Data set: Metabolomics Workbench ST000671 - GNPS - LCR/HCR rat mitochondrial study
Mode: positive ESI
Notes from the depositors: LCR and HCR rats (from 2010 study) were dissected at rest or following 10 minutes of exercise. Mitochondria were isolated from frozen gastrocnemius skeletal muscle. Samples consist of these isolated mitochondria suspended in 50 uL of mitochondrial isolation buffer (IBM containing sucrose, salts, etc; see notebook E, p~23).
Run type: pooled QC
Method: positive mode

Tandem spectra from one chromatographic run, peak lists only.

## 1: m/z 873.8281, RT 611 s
ABUNDANT (over 25%)	574.4909, 575.5019, 576.5051, 599.5024, 600.5057, 856.7459
LESS ABUNDANT (5 to 25%)	573.4868, 577.5188, 578.5215, 601.5186, 602.5214, 838.7363
LOW ABUNDANCE (up to 5%)	239.2373, 245.2258, 261.2218, 263.2368, 264.2406, 313.2740, 314.2776, 319.2636, 337.2746, 338.2783, 604.5365, 855.7386, 870.9788

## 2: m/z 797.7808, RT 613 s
ABUNDANT (over 25%)	523.4734, 524.4749, 552.5094
LESS ABUNDANT (5 to 25%)	496.4441, 551.5018, 580.5350
LOW ABUNDANCE (up to 5%)	184.0693, 211.2094, 239.2331, 495.4442, 496.4594, 538.4795, 580.5190

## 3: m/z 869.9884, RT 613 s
ABUNDANT (over 25%)	88.1112, 782.5631, 782.5739

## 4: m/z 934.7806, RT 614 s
ABUNDANT (over 25%)	589.4973, 934.7793
LESS ABUNDANT (5 to 25%)	103.1328, 577.5057, 612.5943, 613.5151, 621.4957, 649.5231, 916.8271, 916.8532
LOW ABUNDANCE (up to 5%)	102.1269

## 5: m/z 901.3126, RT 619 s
ABUNDANT (over 25%)	601.5179, 603.5321
LESS ABUNDANT (5 to 25%)	577.5161, 578.5204, 579.5265, 600.5089, 602.5240, 604.5392, 626.5191, 627.5244, 883.7728
LOW ABUNDANCE (up to 5%)	203.1794, 247.2400, 263.2362, 265.2525, 270.2345, 287.2358, 288.2440, 313.2736, 314.2762, 339.2870, 340.2926, 552.5063, 575.4980, 576.5018, 580.5281, 596.8621, 599.5002, 605.5353, 625.5128, 628.5339, 865.7702, 882.8505, 884.7704, 899.7843, 901.3260

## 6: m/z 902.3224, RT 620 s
ABUNDANT (over 25%)	601.5172, 602.5217, 603.5312, 604.5367
LESS ABUNDANT (5 to 25%)	578.5151, 579.5229, 580.5271, 597.8579, 600.5045, 605.5437, 627.5288, 884.7767
LOW ABUNDANCE (up to 5%)	147.1171, 263.2365, 265.2483, 270.2281, 314.2686, 339.2871, 340.2966, 341.2990, 576.5093, 577.5187, 599.5211, 613.8965, 614.8986, 626.5374, 628.5289, 629.5391, 662.5264, 866.7499, 885.7881, 900.8146

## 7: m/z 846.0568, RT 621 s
ABUNDANT (over 25%)	758.5695
LESS ABUNDANT (5 to 25%)	184.0768

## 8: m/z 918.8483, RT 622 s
ABUNDANT (over 25%)	613.8909, 614.8962, 918.8436
LESS ABUNDANT (5 to 25%)	88.1139, 612.8851
LOW ABUNDANCE (up to 5%)	615.9019

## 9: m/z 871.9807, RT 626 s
ABUNDANT (over 25%)	573.4765, 574.4995, 575.5142, 576.5022, 598.5020, 601.5349, 602.5141, 854.7366, 854.8480
LESS ABUNDANT (5 to 25%)	252.2682, 550.5044, 574.4740, 589.5118, 813.6626

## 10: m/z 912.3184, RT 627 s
ABUNDANT (over 25%)	607.8529, 609.8682, 912.3153
LESS ABUNDANT (5 to 25%)	591.5264, 608.8598, 610.8747, 611.8807, 612.8876, 639.5413, 894.8732, 895.7698, 905.7574
LOW ABUNDANCE (up to 5%)	287.2398, 591.5515, 599.5125, 606.8365, 609.8986, 610.8442, 613.5243, 613.9015, 614.6133, 625.5101, 894.8405

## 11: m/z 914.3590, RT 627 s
ABUNDANT (over 25%)	609.8647, 610.8734, 611.8785, 612.8865
LESS ABUNDANT (5 to 25%)	591.5339, 592.5369, 608.8650, 613.8903, 895.8645
LOW ABUNDANCE (up to 5%)	262.2527, 264.2710, 265.2758, 607.8547, 614.6246, 614.8922, 615.6257, 625.5367, 633.6182, 895.9075, 896.8618

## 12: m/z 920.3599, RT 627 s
ABUNDANT (over 25%)	614.8937, 615.8985, 920.3535
LESS ABUNDANT (5 to 25%)	613.8882
LOW ABUNDANCE (up to 5%)	88.1106, 102.1262, 611.8906, 612.8905, 613.9470, 616.8958

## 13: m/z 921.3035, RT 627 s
ABUNDANT (over 25%)	88.1126, 614.8936, 615.8994, 921.3019
LESS ABUNDANT (5 to 25%)	616.9002
LOW ABUNDANCE (up to 5%)	102.1270, 613.9120, 615.9249, 918.7733

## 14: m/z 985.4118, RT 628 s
ABUNDANT (over 25%)	100.1123, 102.1277, 985.4182
LESS ABUNDANT (5 to 25%)	88.1135
LOW ABUNDANCE (up to 5%)	101.1208

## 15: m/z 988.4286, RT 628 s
ABUNDANT (over 25%)	988.4345
LESS ABUNDANT (5 to 25%)	88.1140, 905.7818, 906.7480
LOW ABUNDANCE (up to 5%)	102.1293, 906.7718

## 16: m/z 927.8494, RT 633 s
ABUNDANT (over 25%)	577.5185, 578.5178, 603.5354, 604.5367, 605.5482, 606.5544, 626.5202, 627.5287, 628.5347, 654.5534, 910.7919
LESS ABUNDANT (5 to 25%)	203.1812, 269.2228, 287.2366, 313.2714, 315.2699, 316.2710, 339.2906, 340.2908, 341.3014, 552.5078, 579.5367, 580.5314, 625.5195, 630.5563, 653.5312, 653.5553, 892.7800
LOW ABUNDANCE (up to 5%)	217.1907, 239.2383, 265.2500, 288.2434, 289.2541, 290.2546, 297.2524, 629.5386

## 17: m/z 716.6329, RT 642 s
ABUNDANT (over 25%)	369.3465, 716.6410
LOW ABUNDANCE (up to 5%)	369.3721

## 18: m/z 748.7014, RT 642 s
ABUNDANT (over 25%)	100.1133, 748.6982
LESS ABUNDANT (5 to 25%)	319.1946, 320.1956, 369.3517, 370.3502
LOW ABUNDANCE (up to 5%)	55.0571, 83.0875, 149.1271, 161.1315, 184.0712, 247.2380, 248.2428, 320.2060, 379.2220, 380.2210

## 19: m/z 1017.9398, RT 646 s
ABUNDANT (over 25%)	369.3484, 1017.9368
LESS ABUNDANT (5 to 25%)	859.7588, 883.7471, 883.7807, 935.7943
LOW ABUNDANCE (up to 5%)	135.1189, 161.1383, 215.1734, 259.2482, 957.7188

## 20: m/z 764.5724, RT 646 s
ABUNDANT (over 25%)	764.5734
LESS ABUNDANT (5 to 25%)	102.1302, 579.5357, 617.1870
LOW ABUNDANCE (up to 5%)	88.1130

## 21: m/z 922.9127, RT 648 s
ABUNDANT (over 25%)	88.1137, 606.5519
LESS ABUNDANT (5 to 25%)	59.0636, 88.0778, 577.5089, 577.5353, 601.5054, 623.5157, 625.5212, 639.5571, 862.7761, 905.7551, 905.7870
LOW ABUNDANCE (up to 5%)	74.0974

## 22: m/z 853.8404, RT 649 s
ABUNDANT (over 25%)	580.5383, 853.8317
LESS ABUNDANT (5 to 25%)	551.5044, 552.5066, 579.5356
LOW ABUNDANCE (up to 5%)	566.5141, 714.7039, 780.7576, 836.8069

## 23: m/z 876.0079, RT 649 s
ABUNDANT (over 25%)	575.5026, 576.5090, 577.5126, 578.5224, 601.5207, 602.5243
LESS ABUNDANT (5 to 25%)	263.2336, 577.5352, 603.5257, 604.5190, 604.5463, 858.7512
LOW ABUNDANCE (up to 5%)	245.2268, 313.2697, 339.2896, 580.5510, 840.7567

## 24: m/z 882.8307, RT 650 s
ABUNDANT (over 25%)	579.5361, 882.8270
LESS ABUNDANT (5 to 25%)	553.4960, 577.5082, 577.5345, 580.5308, 581.5440, 582.5334, 583.5458, 605.5466, 607.5715, 608.5657, 609.5482, 609.5731
LOW ABUNDANCE (up to 5%)	552.5052, 578.5090, 604.5500, 607.5532, 608.5467

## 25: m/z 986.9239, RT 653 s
ABUNDANT (over 25%)	100.1142, 601.5060
LESS ABUNDANT (5 to 25%)	100.1239

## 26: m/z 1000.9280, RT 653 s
ABUNDANT (over 25%)	1000.9215
LESS ABUNDANT (5 to 25%)	88.1120
LOW ABUNDANCE (up to 5%)	100.1150, 579.5490, 940.6627

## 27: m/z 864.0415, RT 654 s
ABUNDANT (over 25%)	563.5397, 564.5452, 589.5519, 590.5568
LESS ABUNDANT (5 to 25%)	577.5218, 578.5201, 604.5430, 846.7927
LOW ABUNDANCE (up to 5%)	307.3012, 562.7642, 565.5333, 566.5541, 578.4871, 580.5325, 590.6165, 592.5649, 606.5386, 846.8190, 846.8325

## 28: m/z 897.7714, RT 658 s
ABUNDANT (over 25%)	897.7799
LESS ABUNDANT (5 to 25%)	600.5060

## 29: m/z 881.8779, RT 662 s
ABUNDANT (over 25%)	579.5325, 580.5362, 607.5640, 608.5714
LESS ABUNDANT (5 to 25%)	552.5069
LOW ABUNDANCE (up to 5%)	495.4315, 496.4385, 551.5040, 593.5483, 594.5569, 636.5881, 808.7812, 879.0146, 879.0753

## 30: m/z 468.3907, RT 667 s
ABUNDANT (over 25%)	468.3936
LESS ABUNDANT (5 to 25%)	88.1128, 283.1706
LOW ABUNDANCE (up to 5%)	89.0593

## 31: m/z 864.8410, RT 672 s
ABUNDANT (over 25%)	563.5361, 565.5569, 577.5122, 591.5334, 591.5681
LESS ABUNDANT (5 to 25%)	184.0730, 565.5105, 579.5526, 593.6031, 605.5508, 619.6192, 782.5447, 782.5573, 782.5858, 806.5970, 847.6190, 847.8047
LOW ABUNDANCE (up to 5%)	133.0865, 563.4843, 563.5600, 679.4194, 806.5349

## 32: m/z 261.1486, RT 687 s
ABUNDANT (over 25%)	98.9775

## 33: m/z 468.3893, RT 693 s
ABUNDANT (over 25%)	283.1841, 468.3855
LESS ABUNDANT (5 to 25%)	283.1723
LOW ABUNDANCE (up to 5%)	89.0624

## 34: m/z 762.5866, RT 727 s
ABUNDANT (over 25%)	762.5893
LESS ABUNDANT (5 to 25%)	184.0730
LOW ABUNDANCE (up to 5%)	185.0777

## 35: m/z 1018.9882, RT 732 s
ABUNDANT (over 25%)	1018.9749
LESS ABUNDANT (5 to 25%)	605.5490, 661.6119, 689.6463, 717.6773, 719.6914, 745.7139
LOW ABUNDANCE (up to 5%)	577.5165, 633.5824

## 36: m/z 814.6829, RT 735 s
ABUNDANT (over 25%)	184.0731, 814.6880
LOW ABUNDANCE (up to 5%)	185.0737

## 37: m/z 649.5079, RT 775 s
ABUNDANT (over 25%)	562.4022
LESS ABUNDANT (5 to 25%)	88.1134

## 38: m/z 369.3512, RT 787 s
ABUNDANT (over 25%)	369.3519
LOW ABUNDANCE (up to 5%)	88.1116, 221.0037, 309.0587

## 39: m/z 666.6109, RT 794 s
ABUNDANT (over 25%)	369.3532, 666.6174
LOW ABUNDANCE (up to 5%)	147.1159, 184.0735

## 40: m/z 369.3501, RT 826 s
ABUNDANT (over 25%)	369.3508
LOW ABUNDANCE (up to 5%)	84.0829, 88.1160, 149.1320, 161.1282, 309.0461
